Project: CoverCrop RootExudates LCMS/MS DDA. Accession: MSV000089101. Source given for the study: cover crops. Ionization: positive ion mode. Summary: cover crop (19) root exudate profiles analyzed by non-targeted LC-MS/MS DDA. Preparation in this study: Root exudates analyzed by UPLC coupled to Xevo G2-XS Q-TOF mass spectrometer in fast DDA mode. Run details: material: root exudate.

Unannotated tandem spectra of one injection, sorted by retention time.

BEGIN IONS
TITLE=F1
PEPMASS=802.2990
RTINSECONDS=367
357.1429 1
550.0343 2
567.4365 1
583.2472 1
584.2253 1
748.3846 1
749.2068 1
756.3118 1
802.3024 100
END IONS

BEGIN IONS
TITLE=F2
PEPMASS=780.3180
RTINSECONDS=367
269.0938 100
470.2409 27
498.2396 38
515.2264 29
516.2380 28
526.2299 29
544.2399 85
560.2559 33
762.3133 39
763.3249 26
END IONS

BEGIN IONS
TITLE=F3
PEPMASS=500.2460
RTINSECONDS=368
87.0461 28
114.0920 55
139.1330 25
163.1131 31
210.1549 45
214.1162 42
309.2605 48
381.2851 100
463.2201 30
464.2906 52
END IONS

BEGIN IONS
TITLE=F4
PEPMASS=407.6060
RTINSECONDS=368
114.0922 100
115.0988 32
196.1745 57
210.1440 37
213.1997 31
285.7569 35
351.2130 29
367.1790 29
389.2305 71
390.2358 71
END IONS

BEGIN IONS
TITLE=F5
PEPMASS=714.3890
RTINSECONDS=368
143.1163 30
633.1492 42
676.9689 100
706.7748 31
END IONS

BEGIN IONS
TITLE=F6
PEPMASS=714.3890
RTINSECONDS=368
362.7884 1
397.9149 1
487.1873 1
559.8173 1
561.2917 1
693.4713 1
710.7762 1
714.3995 100
END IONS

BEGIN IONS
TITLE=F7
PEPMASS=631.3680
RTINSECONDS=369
437.3408 100
438.3443 19
438.3621 7
455.3523 80
456.3586 23
613.3767 17
613.3986 5
614.3764 6
END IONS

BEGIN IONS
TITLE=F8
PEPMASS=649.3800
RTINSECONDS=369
437.3430 24
438.3530 8
455.3522 100
456.3553 32
473.3662 11
END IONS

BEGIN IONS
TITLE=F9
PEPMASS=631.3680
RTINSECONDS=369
425.3442 4
437.3418 100
438.3451 26
455.3512 92
456.3565 25
613.3716 10
END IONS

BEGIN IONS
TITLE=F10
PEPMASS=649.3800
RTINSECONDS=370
437.3427 23
438.3434 8
455.3523 100
456.3562 28
473.3675 10
END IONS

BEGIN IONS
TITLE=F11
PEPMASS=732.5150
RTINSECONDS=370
221.0913 2
281.1278 11
449.2180 1
467.2274 2
512.2480 1
513.2620 2
518.2428 1
576.3703 1
714.3329 1
732.5242 100
END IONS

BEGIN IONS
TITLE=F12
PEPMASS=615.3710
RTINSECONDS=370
177.1642 25
187.1524 22
215.1813 42
217.1951 29
229.1949 19
403.3375 25
421.3481 100
421.3612 32
439.3592 49
597.3777 30
END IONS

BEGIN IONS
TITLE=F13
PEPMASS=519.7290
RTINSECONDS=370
261.0293 17
353.2790 6
407.0757 8
407.0920 20
421.0683 6
421.3433 7
481.0883 100
482.0969 7
499.2379 44
499.7360 24
END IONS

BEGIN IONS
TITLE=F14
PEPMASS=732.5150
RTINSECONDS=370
221.0885 3
253.1373 1
281.1283 12
282.1266 1
282.1436 2
433.1559 1
449.2167 1
468.2381 2
512.2473 3
732.5235 100
END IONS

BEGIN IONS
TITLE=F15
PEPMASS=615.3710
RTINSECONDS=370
177.1638 20
191.1759 16
203.1798 21
215.1782 18
217.1945 18
229.1975 24
283.2451 17
403.3402 34
421.3529 100
422.3560 32
END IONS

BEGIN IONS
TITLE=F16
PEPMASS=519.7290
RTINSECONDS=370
109.1026 8
221.1958 14
261.0233 9
261.0392 22
407.0775 13
407.0931 33
481.0891 100
482.0978 23
499.2389 35
499.7371 24
END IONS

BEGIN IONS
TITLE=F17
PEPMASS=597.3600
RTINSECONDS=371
114.0896 16
266.2165 24
396.3289 18
397.2985 43
397.3118 100
421.3380 16
421.3561 18
567.7771 19
579.3684 22
579.4515 39
END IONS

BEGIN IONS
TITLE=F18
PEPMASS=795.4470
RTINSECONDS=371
163.0615 18
421.3492 65
422.3512 10
439.3587 100
440.3600 27
598.3780 17
615.3770 19
616.3953 11
643.2706 16
795.4520 33
END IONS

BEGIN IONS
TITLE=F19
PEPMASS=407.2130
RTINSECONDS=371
114.0884 22
119.0849 20
143.0720 20
196.1715 22
223.1019 24
349.1996 36
389.2189 36
389.2351 100
389.2527 24
390.2306 35
END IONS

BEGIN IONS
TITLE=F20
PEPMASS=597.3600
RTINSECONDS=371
149.0725 13
227.1804 14
266.2119 17
360.7901 16
396.3169 14
397.3037 100
398.3071 18
428.2649 21
509.2856 18
579.4458 39
END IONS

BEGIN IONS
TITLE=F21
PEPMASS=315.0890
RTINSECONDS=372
107.0128 7
122.0356 15
151.0430 7
164.0494 23
179.0368 7
285.0437 84
286.0440 11
300.0550 13
300.0687 22
315.0881 100
END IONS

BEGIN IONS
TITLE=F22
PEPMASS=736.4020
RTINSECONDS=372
144.0754 53
425.2602 53
445.2752 55
506.1016 100
522.7518 81
525.7455 53
604.2751 53
621.0925 68
626.8345 53
727.0364 95
END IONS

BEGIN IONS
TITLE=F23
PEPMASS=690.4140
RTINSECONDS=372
133.0855 15
215.1315 100
216.1298 15
259.1520 25
259.1628 12
303.1756 19
303.1850 15
347.2072 20
655.3876 19
655.4144 20
END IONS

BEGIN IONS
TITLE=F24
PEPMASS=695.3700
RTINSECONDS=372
581.8786 100
END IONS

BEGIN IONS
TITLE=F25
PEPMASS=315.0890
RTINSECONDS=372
77.0428 11
107.0483 11
109.0683 15
122.0377 21
123.0411 8
164.0486 24
285.0421 100
286.0413 8
300.0652 54
301.0722 9
END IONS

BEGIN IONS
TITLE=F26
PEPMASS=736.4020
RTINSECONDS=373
101.0582 2
431.1141 4
444.3191 3
501.8596 10
644.9568 3
663.4808 2
666.2448 3
707.0291 3
707.5709 2
736.4097 100
END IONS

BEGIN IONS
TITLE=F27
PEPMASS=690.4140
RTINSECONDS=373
133.0874 51
215.1337 100
303.1784 21
347.2034 18
347.2215 25
435.2525 20
499.3557 25
651.7880 25
655.4012 44
672.9829 17
END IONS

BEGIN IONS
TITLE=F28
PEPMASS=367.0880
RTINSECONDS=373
125.1055 67
159.1126 46
161.0702 65
177.0908 40
185.0689 100
193.0779 39
193.0909 41
240.1067 78
285.0900 72
307.1865 47
END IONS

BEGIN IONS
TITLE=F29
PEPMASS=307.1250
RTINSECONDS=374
91.0565 82
95.0864 36
105.0340 100
105.0716 39
141.0706 32
155.0857 41
171.0753 33
183.1172 81
211.1107 42
229.1240 67
END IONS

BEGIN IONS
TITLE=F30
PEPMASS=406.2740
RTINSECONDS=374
117.1487 47
148.1232 53
198.1960 40
266.1909 42
305.1380 40
308.2985 42
346.1729 59
349.2113 49
366.1671 45
389.2344 100
END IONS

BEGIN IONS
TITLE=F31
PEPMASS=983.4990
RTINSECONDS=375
369.1469 3
527.7949 3
547.2824 4
617.3026 3
832.1756 3
857.3640 4
867.5854 3
958.4094 3
962.1999 3
983.5054 100
END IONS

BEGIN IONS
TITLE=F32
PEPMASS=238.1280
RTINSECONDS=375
180.0819 100
181.0871 7
194.0968 12
222.1302 17
223.1304 19
223.1440 14
END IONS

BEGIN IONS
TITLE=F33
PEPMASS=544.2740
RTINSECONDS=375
197.1576 74
211.0847 42
266.2293 52
310.1682 35
329.1506 66
465.3260 67
470.9716 100
487.2629 36
500.2687 52
530.9479 79
END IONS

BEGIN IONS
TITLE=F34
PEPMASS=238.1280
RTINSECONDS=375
157.1647 5
157.1735 6
180.0810 100
181.0849 8
181.0937 11
194.0970 12
222.1280 17
223.1355 48
223.1459 11
224.1356 8
END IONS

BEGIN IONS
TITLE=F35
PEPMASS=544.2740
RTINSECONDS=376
121.1089 34
207.1372 38
241.0907 37
371.1549 27
376.1993 26
417.2908 32
496.0411 100
499.1392 26
505.2134 38
509.4119 28
END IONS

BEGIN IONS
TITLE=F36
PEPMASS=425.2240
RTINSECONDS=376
100.1123 41
189.0904 41
197.0868 52
238.2199 38
252.0766 45
325.1632 43
325.1804 100
365.2149 39
365.2473 44
407.2435 51
END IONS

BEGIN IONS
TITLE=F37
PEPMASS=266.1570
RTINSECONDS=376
119.0858 60
149.1018 88
184.1182 100
195.1022 73
209.1308 68
210.1355 94
224.1458 60
236.1391 90
250.1626 71
250.1723 64
END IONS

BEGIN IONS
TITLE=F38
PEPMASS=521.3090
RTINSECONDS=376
196.1892 36
268.2309 72
294.1548 67
314.2040 47
330.2769 86
409.3399 100
430.2402 96
435.3195 39
483.7834 53
504.3009 43
END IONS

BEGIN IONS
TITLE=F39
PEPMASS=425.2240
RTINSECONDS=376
114.0998 63
125.0997 24
166.1262 48
227.1760 25
243.1186 17
276.7314 21
280.2318 19
344.2263 29
397.3102 17
425.2190 100
END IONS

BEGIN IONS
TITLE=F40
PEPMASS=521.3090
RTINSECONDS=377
114.0891 100
150.0270 33
333.2731 36
378.3179 94
410.9352 34
440.3337 48
467.3294 44
504.1790 38
504.2158 35
504.2831 41
END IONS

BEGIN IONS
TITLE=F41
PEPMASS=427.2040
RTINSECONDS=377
117.8786 8
139.0190 7
142.1245 100
155.1063 8
170.9996 9
211.0900 7
211.1004 13
232.0639 8
242.2131 49
314.2344 67
END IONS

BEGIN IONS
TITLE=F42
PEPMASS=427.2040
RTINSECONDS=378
114.0937 16
142.1228 100
155.0034 12
155.1104 10
242.2086 26
242.2204 34
268.0688 11
269.0789 10
314.2303 32
314.2461 22
END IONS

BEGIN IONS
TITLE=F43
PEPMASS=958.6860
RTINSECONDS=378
221.1981 2
421.3482 2
438.3565 2
439.3557 11
455.3581 2
457.3735 6
476.3835 2
597.3828 4
615.3878 3
958.6946 100
END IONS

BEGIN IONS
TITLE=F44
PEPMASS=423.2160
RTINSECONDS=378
109.1035 27
125.0053 11
139.1130 100
140.1139 11
155.1047 19
157.1101 11
182.1205 13
341.1701 15
362.1990 12
405.2372 12
END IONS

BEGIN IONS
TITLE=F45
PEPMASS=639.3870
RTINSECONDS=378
148.9707 1
190.1228 2
243.0926 2
293.1381 1
506.6640 1
519.7618 2
543.2643 1
543.7656 3
596.9744 2
639.3928 100
END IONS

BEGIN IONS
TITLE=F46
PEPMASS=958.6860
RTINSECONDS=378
421.3419 6
437.3376 4
437.3554 4
438.3475 4
439.3577 13
457.3722 6
476.3979 1
597.3819 3
651.4013 2
958.6968 100
END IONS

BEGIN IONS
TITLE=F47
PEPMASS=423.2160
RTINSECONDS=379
95.0832 15
114.0997 31
139.1133 100
161.1339 12
201.1021 13
224.1538 14
243.2112 12
305.1588 23
387.1324 14
405.2337 24
END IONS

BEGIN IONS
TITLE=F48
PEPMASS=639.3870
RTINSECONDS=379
128.0741 1
323.1594 1
335.1993 1
369.1907 2
502.1676 1
522.2943 1
529.8432 2
604.3724 1
621.4655 1
639.3939 100
END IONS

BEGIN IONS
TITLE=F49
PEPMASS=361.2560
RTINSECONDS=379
179.1183 40
197.1291 40
261.1996 11
279.2071 100
280.2102 12
END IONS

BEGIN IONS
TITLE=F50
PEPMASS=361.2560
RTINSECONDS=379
179.1177 38
197.1276 26
197.1374 11
261.1943 5
279.2072 100
280.2131 14
END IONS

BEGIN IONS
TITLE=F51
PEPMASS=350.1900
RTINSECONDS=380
147.1176 16
193.1331 16
211.0656 59
223.0988 21
251.0970 100
259.1851 18
333.1682 65
333.1833 55
333.1959 16
334.1852 15
END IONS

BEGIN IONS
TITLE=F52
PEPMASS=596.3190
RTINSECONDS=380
267.0566 78
267.0714 30
268.2136 38
367.1513 42
369.1888 43
375.2143 100
376.2053 33
445.2230 32
578.2822 39
584.9784 55
END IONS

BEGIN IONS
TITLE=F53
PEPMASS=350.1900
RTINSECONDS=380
83.0838 19
211.0646 59
223.1003 20
223.1116 18
251.0834 20
251.0992 100
259.1852 15
259.2072 20
333.1689 38
333.1857 53
END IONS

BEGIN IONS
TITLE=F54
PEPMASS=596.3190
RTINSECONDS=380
235.1210 61
265.1247 57
266.0578 62
375.2290 100
380.6594 64
410.1503 92
480.2793 69
537.9366 73
561.2903 69
579.3678 81
END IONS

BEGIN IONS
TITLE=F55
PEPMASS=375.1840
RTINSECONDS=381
155.0723 95
205.0697 66
206.9900 75
257.1178 100
334.1740 77
334.2047 79
335.0928 71
335.1623 74
335.1756 74
335.2126 90
END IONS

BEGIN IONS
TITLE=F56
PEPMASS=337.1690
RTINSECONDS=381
163.0713 5
181.0822 6
203.1041 11
221.1164 35
237.1487 6
261.1462 18
279.1577 100
280.1629 6
301.2326 7
319.1948 8
END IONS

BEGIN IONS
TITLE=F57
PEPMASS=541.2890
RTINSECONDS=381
133.0838 80
144.0773 66
166.0907 39
207.0641 100
265.1811 63
421.1161 61
441.8098 49
443.3305 53
488.3149 40
532.7204 64
END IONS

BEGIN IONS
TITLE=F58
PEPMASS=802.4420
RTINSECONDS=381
483.8069 4
514.5147 3
590.3735 3
593.1935 3
600.2355 3
617.6680 5
625.9233 3
753.8310 3
791.3884 9
802.4531 100
END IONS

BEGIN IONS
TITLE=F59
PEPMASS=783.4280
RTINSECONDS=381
411.0492 1
783.4351 100
END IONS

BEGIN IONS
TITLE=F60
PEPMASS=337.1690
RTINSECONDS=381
123.0412 6
123.0480 6
181.0921 6
203.1045 9
221.1156 58
222.1211 9
261.1492 23
279.1576 100
280.1606 9
319.1896 13
END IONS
